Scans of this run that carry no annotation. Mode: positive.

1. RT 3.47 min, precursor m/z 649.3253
99.984  0.10
156.100  0.09
173.123  0.18
213.131  0.06
219.133  1.00
220.132  0.43
279.088  0.08
301.112  0.08
328.916  0.08
346.138  0.09
415.161  0.07
445.282  0.08
466.845  0.07
473.055  0.07
489.920  0.09
498.013  0.07
512.889  0.06
516.473  0.07
520.866  0.08
528.793  0.08
529.216  0.09
564.952  0.07
571.800  0.09
588.333  0.08
590.198  0.07
594.604  0.07
626.172  0.07
649.333  0.38

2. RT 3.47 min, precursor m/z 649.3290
107.085  0.11
156.109  0.15
189.098  0.08
219.134  1.00
220.135  0.10
235.064  0.08
255.966  0.08
264.136  0.08
267.216  0.09
277.129  0.09
315.896  0.07
334.109  0.07
340.097  0.07
340.819  0.09
357.033  0.07
397.243  0.07
468.728  0.08
475.336  0.11
499.936  0.08
509.497  0.07
531.362  0.08
547.217  0.12
605.332  0.14
617.253  0.13
619.600  0.14
628.981  0.08
644.275  0.11
649.335  0.35

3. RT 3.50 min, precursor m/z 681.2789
86.094  0.07
174.974  0.08
187.104  0.12
240.084  0.10
241.095  0.07
286.894  0.07
299.137  0.95
300.145  0.19
314.829  0.09
327.095  0.09
341.125  0.13
349.103  0.09
358.413  0.07
389.219  0.07
400.149  0.07
429.165  1.00
430.172  0.10
464.011  0.07
530.208  0.08
572.781  0.09
613.168  0.07
615.023  0.07
624.385  0.07
649.237  0.12
649.283  0.13
649.706  0.14
650.269  0.08
681.271  0.19

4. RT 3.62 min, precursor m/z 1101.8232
102.055  0.22
147.073  0.20
231.120  0.22
248.122  0.72
270.143  0.42
358.174  0.21
366.137  0.44
398.203  0.29
416.210  1.00
417.213  0.24
427.213  0.19
852.057  0.21
969.796  0.22
1048.221  0.20
1048.629  0.25
1060.615  0.25
1066.321  0.19
1074.761  0.20
1076.806  0.21
1087.255  0.19
1099.097  0.23
1099.929  0.36
1101.818  0.86

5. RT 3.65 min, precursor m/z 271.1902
149.133  0.28
177.926  0.17
201.052  0.23
217.194  0.12
251.201  0.24
256.261  0.22
269.080  0.11
271.192  1.00

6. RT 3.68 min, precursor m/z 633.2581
83.019  0.03
114.064  0.03
155.101  0.04
162.081  0.03
187.043  0.04
190.907  0.03
212.082  0.03
216.101  0.03
256.125  0.03
273.120  0.05
284.111  0.04
285.124  0.05
287.100  0.03
299.137  0.49
300.096  0.03
307.132  0.04
326.121  0.05
327.136  0.05
399.158  0.04
411.162  0.05
427.150  0.10
428.150  0.05
429.159  0.06
430.162  0.03
431.172  0.03
468.124  0.04
507.136  0.03
633.254  1.00

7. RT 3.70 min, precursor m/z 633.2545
181.049  0.07
198.137  0.10
229.092  0.12
243.115  0.08
255.112  0.08
286.131  0.14
294.921  0.08
299.138  0.24
300.150  0.10
301.112  0.07
315.138  0.08
327.134  0.07
381.153  0.09
412.143  0.07
427.152  0.08
429.177  0.14
488.575  0.09
493.250  0.13
496.906  0.07
503.135  0.07
506.970  0.11
510.239  0.07
518.231  0.07
567.309  0.08
573.173  0.09
597.226  0.08
606.129  0.07
633.256  1.00

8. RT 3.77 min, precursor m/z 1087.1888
120.079  0.29
130.052  0.20
136.074  0.18
147.078  0.28
169.096  0.20
248.129  0.25
270.148  0.23
288.155  0.24
398.196  0.26
416.215  1.00
610.066  0.18
702.345  0.52
725.732  0.20
944.470  0.20
1028.518  0.20
1067.934  0.32
1070.748  0.20
1071.419  0.19
1076.909  0.19
1078.771  0.20
1081.998  0.20

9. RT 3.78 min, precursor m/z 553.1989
142.936  0.15
175.151  0.09
180.871  0.07
219.007  0.09
287.205  0.11
299.144  0.06
311.084  0.09
326.181  0.10
349.080  0.06
376.110  0.05
377.167  0.45
379.191  0.06
381.261  0.05
381.292  0.07
383.026  0.07
412.136  0.06
419.017  0.07
428.986  0.09
448.169  0.05
449.257  0.09
459.190  0.07
468.762  0.08
468.974  0.06
495.291  0.12
501.438  0.11
537.300  0.07
550.383  0.12
553.206  1.00

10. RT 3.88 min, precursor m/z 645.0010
173.038  0.27
202.961  0.35
255.109  0.29
260.798  0.38
299.090  0.42
359.133  0.32
383.952  0.20
389.968  0.52
411.012  0.37
419.242  0.29
466.984  0.26
481.879  0.18
503.121  0.38
514.111  0.58
527.510  0.46
556.932  0.31
561.598  0.37
564.893  0.31
582.223  0.59
585.169  0.35
592.874  0.22
593.363  0.36
602.277  0.41
604.906  0.29
618.855  0.36
619.173  0.33
630.261  0.32
645.003  1.00

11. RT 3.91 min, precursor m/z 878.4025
226.153  0.07
308.088  0.04
308.124  1.00
309.130  0.30
326.131  0.07
330.176  0.04
539.257  0.05
590.696  0.05
593.268  0.20
594.269  0.13
627.831  0.04
645.977  0.04
730.668  0.06
732.328  0.08
734.983  0.04
755.205  0.06
871.577  0.07

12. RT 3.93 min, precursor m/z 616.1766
91.953  0.04
189.074  0.05
199.144  0.04
226.976  0.04
254.921  0.06
268.989  0.05
269.955  0.05
287.948  0.05
288.930  0.04
289.939  0.06
290.006  0.04
326.906  0.04
331.956  0.16
333.208  0.05
339.851  0.05
393.976  0.11
484.134  0.05
494.002  0.05
498.143  0.05
540.006  0.17
540.328  0.04
555.152  0.05
557.169  0.24
559.167  0.06
575.214  0.06
613.372  0.06
614.198  0.07
616.177  1.00

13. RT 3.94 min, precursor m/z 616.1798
133.082  0.04
192.966  0.04
209.948  0.06
252.928  0.05
272.927  0.04
301.115  0.05
313.092  0.04
336.987  0.05
339.945  0.06
342.127  0.05
352.946  0.04
391.963  0.05
413.976  0.07
473.168  0.05
474.654  0.05
475.995  0.04
477.996  0.04
498.145  0.13
535.090  0.04
540.007  0.06
557.165  0.13
558.013  0.05
559.165  0.09
568.069  0.05
572.016  0.04
576.992  0.05
597.333  0.05
616.179  1.00

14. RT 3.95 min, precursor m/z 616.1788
87.047  0.09
121.102  0.05
141.015  0.06
183.954  0.08
186.966  0.06
190.973  0.06
191.961  0.05
227.924  0.05
269.923  0.06
270.919  0.09
289.942  0.08
299.139  0.05
316.189  0.06
329.101  0.05
332.931  0.05
333.967  0.05
398.970  0.05
407.130  0.06
415.963  0.07
465.008  0.06
475.989  0.09
540.011  0.10
557.170  0.16
559.698  0.05
603.164  0.05
614.058  0.06
614.181  0.06
616.174  1.00

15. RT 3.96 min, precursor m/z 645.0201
148.031  0.50
184.906  0.55
237.901  0.66
245.159  0.34
308.138  0.45
326.204  0.52
370.995  0.48
428.076  0.91
447.215  0.52
469.273  0.77
505.274  0.53
506.832  0.42
517.839  0.53
522.958  0.27
535.783  0.28
542.299  0.42
549.232  0.55
549.825  0.42
570.602  0.72
581.770  0.38
583.008  0.52
606.771  0.30
613.124  0.36
626.393  0.64
639.323  0.39
645.027  1.00

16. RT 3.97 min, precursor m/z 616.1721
97.101  0.06
118.991  0.05
165.000  0.07
165.084  0.05
191.122  0.06
242.919  0.06
246.924  0.05
270.934  0.06
274.929  0.06
286.926  0.07
292.921  0.06
309.127  0.05
313.838  0.05
351.965  0.05
352.950  0.11
467.964  0.05
470.679  0.06
477.980  0.05
498.146  0.10
500.178  0.05
539.998  0.12
557.158  0.18
557.964  0.06
558.164  0.06
599.246  0.06
613.311  0.05
614.201  0.17
616.178  1.00

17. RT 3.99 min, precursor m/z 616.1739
116.916  0.07
133.083  0.09
147.025  0.09
182.962  0.11
185.976  0.13
200.943  0.09
216.976  0.09
227.928  0.11
270.858  0.10
273.906  0.10
285.957  0.09
289.949  0.11
299.142  0.07
311.954  0.08
363.798  0.09
371.965  0.08
391.965  0.08
393.979  0.10
426.169  0.08
432.274  0.09
476.296  0.09
478.001  0.10
493.817  0.10
501.879  0.08
511.956  0.12
557.161  0.19
558.006  0.08
616.175  1.00

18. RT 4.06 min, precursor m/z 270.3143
101.022  0.57
110.109  0.39
127.074  0.25
132.984  0.31
164.983  0.31
176.025  0.39
186.220  1.00
235.244  0.49

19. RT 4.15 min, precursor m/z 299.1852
161.973  0.07
205.121  0.12
215.892  0.12
223.154  0.07
233.850  0.10
239.126  0.12
282.291  0.12
297.262  0.07
299.183  1.00

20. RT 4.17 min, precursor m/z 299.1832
151.163  0.08
152.111  0.08
160.982  0.08
191.112  0.09
215.154  0.08
233.898  0.07
253.174  0.18
257.874  0.04
299.183  1.00

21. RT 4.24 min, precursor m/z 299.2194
85.100  0.04
97.102  0.04
186.011  0.05
198.034  0.05
246.056  0.09
277.893  0.04
290.336  0.04
299.219  1.00

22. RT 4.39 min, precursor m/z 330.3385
95.085  0.05
101.057  0.10
128.006  0.05
184.945  0.07
210.072  0.10
222.904  0.12
304.810  0.07
312.334  0.10
330.342  1.00

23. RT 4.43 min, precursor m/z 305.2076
139.018  0.09
151.148  0.08
166.833  0.07
207.881  0.04
212.241  0.14
222.096  0.06
231.919  0.05
244.139  0.05
299.898  0.07
305.208  1.00

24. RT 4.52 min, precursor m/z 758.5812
103.075  0.07
117.956  0.06
175.129  0.04
184.073  1.00
185.072  0.05
237.112  0.06
312.126  0.04
337.963  0.08
438.991  0.07
484.249  0.04
496.349  0.07
498.851  0.04
532.000  0.04
557.685  0.04
571.120  0.05
618.802  0.07
690.017  0.05
705.067  0.05
723.429  0.05
758.570  0.57

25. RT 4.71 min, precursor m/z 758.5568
133.086  0.07
184.040  0.04
184.072  1.00
185.075  0.09
312.100  0.05
520.073  0.05

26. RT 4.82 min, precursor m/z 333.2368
133.074  0.14
144.101  0.10
145.045  0.12
281.916  0.14
288.831  0.09
290.251  0.10
308.911  0.09
310.013  0.13
310.900  0.09
330.138  0.06
331.164  0.12
331.212  0.25
333.239  1.00

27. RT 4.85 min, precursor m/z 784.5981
184.072  1.00
185.074  0.04
204.002  0.04
328.197  0.04
781.517  0.14
782.585  0.05
784.587  0.25

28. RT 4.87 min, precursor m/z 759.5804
184.073  1.00
759.575  0.20

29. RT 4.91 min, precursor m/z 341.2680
80.952  0.09
85.100  0.10
93.071  0.10
110.106  0.08
163.906  0.08
167.176  0.09
301.072  0.06
301.840  0.06
321.212  0.10
322.115  0.10
341.266  1.00

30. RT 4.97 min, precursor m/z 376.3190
189.166  0.06
249.070  0.07
269.137  0.09
287.205  0.11
304.202  0.06
331.373  0.11
343.191  0.08
355.212  0.06
374.199  0.06
374.269  0.08
376.322  1.00

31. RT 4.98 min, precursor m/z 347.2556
83.086  0.10
185.011  0.05
186.047  0.08
199.021  0.06
271.082  0.08
274.841  0.06
302.016  0.10
328.204  0.07
347.252  1.00

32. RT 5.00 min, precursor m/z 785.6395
184.073  1.00
185.075  0.10

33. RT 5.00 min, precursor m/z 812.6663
184.074  1.00
185.075  0.15
455.804  0.04
750.623  0.05
808.591  0.05
810.516  0.10
810.593  0.04
812.674  0.13

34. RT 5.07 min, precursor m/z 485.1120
83.021  0.09
118.072  0.11
135.118  0.07
154.133  0.05
155.107  0.04
161.094  0.06
171.134  0.15
221.221  0.06
241.097  0.07
245.142  0.08
253.261  0.07
261.140  0.05
269.934  0.09
276.020  0.06
281.243  0.12
297.857  0.08
419.344  0.07
442.211  0.08
442.342  0.07
443.358  0.05
447.275  0.09
447.365  0.10
450.789  0.09
467.266  0.06
469.376  0.06
482.347  0.04
483.306  0.15
485.118  1.00

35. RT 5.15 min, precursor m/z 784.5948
184.073  1.00
185.078  0.05
780.548  0.05

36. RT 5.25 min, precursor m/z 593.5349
107.084  0.13
140.048  0.12
165.020  0.10
190.013  0.11
209.071  0.11
229.155  0.15
264.263  0.11
275.090  0.13
281.102  0.14
321.113  0.13
323.233  0.11
325.122  0.12
337.166  0.16
347.244  0.10
356.267  0.13
391.303  0.12
404.364  0.12
406.300  0.11
438.948  0.11
446.377  0.14
560.448  0.11
574.486  0.13
575.518  0.19
576.526  0.23
590.375  0.19
591.257  0.13
591.330  0.11
593.530  1.00

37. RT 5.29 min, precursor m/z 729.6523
212.874  0.06
217.191  0.04
274.895  0.07
299.133  0.04
301.289  0.11
303.068  0.05
336.942  0.04
338.285  0.08
356.225  0.08
358.768  0.05
376.155  0.07
376.319  1.00
377.323  0.29
378.332  0.06
387.756  0.05
458.290  0.08
518.754  0.06
538.642  0.04
545.368  0.05
560.409  0.06
562.419  0.06
567.287  0.06
655.159  0.06
655.804  0.07
666.236  0.06
686.417  0.05
709.426  0.05
726.480  0.05

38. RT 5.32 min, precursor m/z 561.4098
86.095  0.07
101.094  0.06
213.161  0.09
225.180  0.12
228.061  0.08
245.187  0.08
279.276  0.08
282.278  0.20
283.283  0.13
299.077  0.06
299.304  0.14
309.280  0.09
310.305  0.14
327.338  0.06
337.235  0.14
338.219  0.09
419.271  0.08
433.341  0.07
482.094  0.07
495.771  0.08
504.276  0.12
525.286  0.07
537.961  0.12
546.446  0.07
559.334  0.07
559.403  0.40
559.521  0.07
561.407  1.00

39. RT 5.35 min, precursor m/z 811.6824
184.072  1.00
186.079  0.06
808.582  0.06
809.590  0.04
811.674  0.14

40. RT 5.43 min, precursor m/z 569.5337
149.130  0.04
157.087  0.04
236.073  0.04
239.223  0.05
243.082  0.04
255.000  0.04
282.274  0.07
283.260  0.05
310.310  0.06
310.358  0.04
315.188  0.04
317.248  0.05
357.345  0.05
368.096  0.04
375.312  0.07
401.140  0.05
407.315  0.08
500.455  0.04
531.256  0.04
533.403  0.04
535.321  0.05
537.307  0.04
549.457  0.06
551.521  0.21
567.350  0.07
567.399  0.12
567.587  0.06
569.538  1.00

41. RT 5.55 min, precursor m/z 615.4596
85.064  0.04
123.113  0.04
147.042  0.04
245.224  0.04
263.232  0.04
286.145  0.05
300.278  0.04
302.088  0.04
303.130  0.04
317.202  0.04
321.234  0.05
326.124  0.04
337.239  0.06
339.254  0.11
378.301  0.05
381.308  0.07
402.737  0.04
439.287  0.04
446.326  0.04
497.362  0.04
562.370  0.05
588.141  0.04
594.388  0.05
599.460  0.07
600.468  0.07
612.394  0.07
613.445  0.49
615.464  1.00

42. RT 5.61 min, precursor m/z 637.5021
103.075  0.14
237.121  0.12
275.127  0.09
294.250  0.08
301.846  0.07
305.138  0.14
305.252  0.09
356.133  0.08
357.083  0.08
373.237  0.09
434.219  0.10
449.369  0.10
451.223  0.10
470.220  0.08
470.326  0.08
471.354  0.17
473.262  0.10
559.466  0.08
567.484  0.09
579.184  0.09
588.386  0.11
595.349  0.09
602.319  0.11
617.479  0.08
634.476  0.22
635.299  0.16
635.479  0.58
637.502  1.00

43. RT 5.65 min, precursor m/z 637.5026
139.113  0.06
193.086  0.05
193.135  0.04
211.028  0.06
234.070  0.05
253.118  0.06
254.998  0.05
287.156  0.07
306.820  0.07
310.236  0.04
312.302  0.08
371.163  0.05
386.177  0.05
429.308  0.08
433.358  0.05
515.347  0.04
553.829  0.05
571.472  0.05
575.218  0.05
579.345  0.04
597.244  0.04
616.488  0.05
634.142  0.05
634.486  0.10
634.547  0.12
635.361  0.07
635.484  0.27
637.504  1.00

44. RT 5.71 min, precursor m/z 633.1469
97.107  0.05
152.067  0.05
189.019  0.05
204.896  0.04
225.069  0.04
229.034  0.04
268.968  0.05
281.045  0.04
282.814  0.03
299.258  0.03
300.082  0.04
351.183  0.05
355.076  0.10
356.096  0.04
357.064  0.12
371.100  0.03
372.099  0.06
373.104  0.07
517.343  0.07
553.278  0.04
570.470  0.05
575.273  0.04
618.218  0.03
630.071  0.04
630.487  0.03
630.744  0.03
631.392  0.06
633.153  1.00

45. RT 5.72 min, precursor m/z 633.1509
154.121  0.01
224.062  0.02
226.810  0.01
268.991  0.02
271.248  0.02
273.180  0.01
274.096  0.01
279.162  0.02
285.006  0.02
287.005  0.02
299.144  0.01
321.079  0.01
331.106  0.02
342.031  0.02
355.069  0.03
357.056  0.02
371.101  0.04
372.100  0.06
373.102  0.07
461.292  0.02
549.290  0.02
615.465  0.02
622.862  0.01
630.753  0.02
631.085  0.02
631.438  0.01
631.467  0.02
633.149  1.00

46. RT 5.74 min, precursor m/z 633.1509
81.072  0.03
208.031  0.04
211.094  0.04
223.058  0.04
232.056  0.03
237.094  0.04
321.238  0.03
331.098  0.10
332.109  0.20
335.150  0.04
339.245  0.06
343.014  0.07
355.069  0.05
358.066  0.03
373.095  0.08
375.074  0.03
431.076  0.04
456.290  0.04
570.323  0.06
593.401  0.03
597.496  0.04
615.455  0.05
616.454  0.05
617.463  0.06
629.571  0.03
630.239  0.10
631.460  0.09
633.152  1.00

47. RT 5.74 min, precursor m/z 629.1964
137.007  0.04
222.076  0.04
223.061  0.12
281.052  0.06
283.108  0.08
297.079  0.07
299.061  0.09
301.112  0.05
324.987  0.05
331.103  1.00
332.104  0.21
343.103  0.27
344.104  0.05
349.256  0.04
355.065  0.26
356.061  0.05
357.067  0.06
371.095  0.22
372.098  0.04
373.107  0.08
375.214  0.05
393.189  0.05
428.989  0.04
439.306  0.05
466.366  0.06
491.282  0.04
615.471  0.09
627.418  0.07

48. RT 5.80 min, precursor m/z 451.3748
79.054  0.18
143.108  0.16
151.061  0.19
177.110  0.08
188.041  0.09
229.033  0.08
244.840  0.08
263.239  0.11
275.130  0.13
284.815  0.08
311.149  0.10
329.323  0.07
347.332  0.12
349.194  0.10
365.186  0.11
388.368  0.10
392.297  0.10
405.368  0.07
417.367  0.18
419.371  0.08
431.362  0.07
434.409  0.07
436.411  0.10
437.760  0.07
448.289  0.08
449.216  0.08
449.368  0.17
451.376  1.00

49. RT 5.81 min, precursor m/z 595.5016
133.099  0.11
157.122  0.16
203.131  0.10
245.231  0.11
263.234  0.12
277.212  0.12
279.225  0.16
280.234  0.17
299.253  0.11
307.224  0.18
339.248  0.12
375.360  0.16
391.357  0.24
403.355  0.21
405.373  0.55
406.366  0.13
417.331  0.13
435.346  0.40
436.353  0.12
453.380  0.11
559.476  0.59
560.476  0.29
561.489  0.29
577.481  1.00
578.492  0.37
579.495  0.22
592.456  0.36
593.469  0.31

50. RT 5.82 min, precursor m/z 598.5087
135.116  0.31
139.109  0.36
141.128  0.24
171.100  0.27
203.128  0.34
259.237  0.24
263.238  0.60
279.231  0.36
280.239  0.32
291.232  0.30
294.248  0.24
299.254  0.24
391.362  0.57
405.375  0.79
406.378  0.37
417.331  0.34
421.369  0.31
435.349  0.87
436.339  0.24
463.378  0.24
559.477  0.84
560.478  0.94
561.478  0.55
562.490  0.37
577.473  1.00
578.491  0.41
579.497  0.48
595.435  0.37

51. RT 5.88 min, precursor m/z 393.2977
83.076  0.06
107.967  0.03
149.023  0.24
150.026  0.05
167.032  0.08
173.010  0.06
184.070  0.11
226.953  0.05
233.156  0.04
262.247  0.07
264.129  0.07
279.235  0.03
293.990  0.05
316.760  0.04
344.774  0.05
347.167  0.06
348.954  0.04
350.271  0.04
355.186  0.06
391.156  0.03
391.315  0.08
393.300  1.00

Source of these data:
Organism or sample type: Homo sapiens
Mass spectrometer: maXis
Project: DrugMetabolism
Accession: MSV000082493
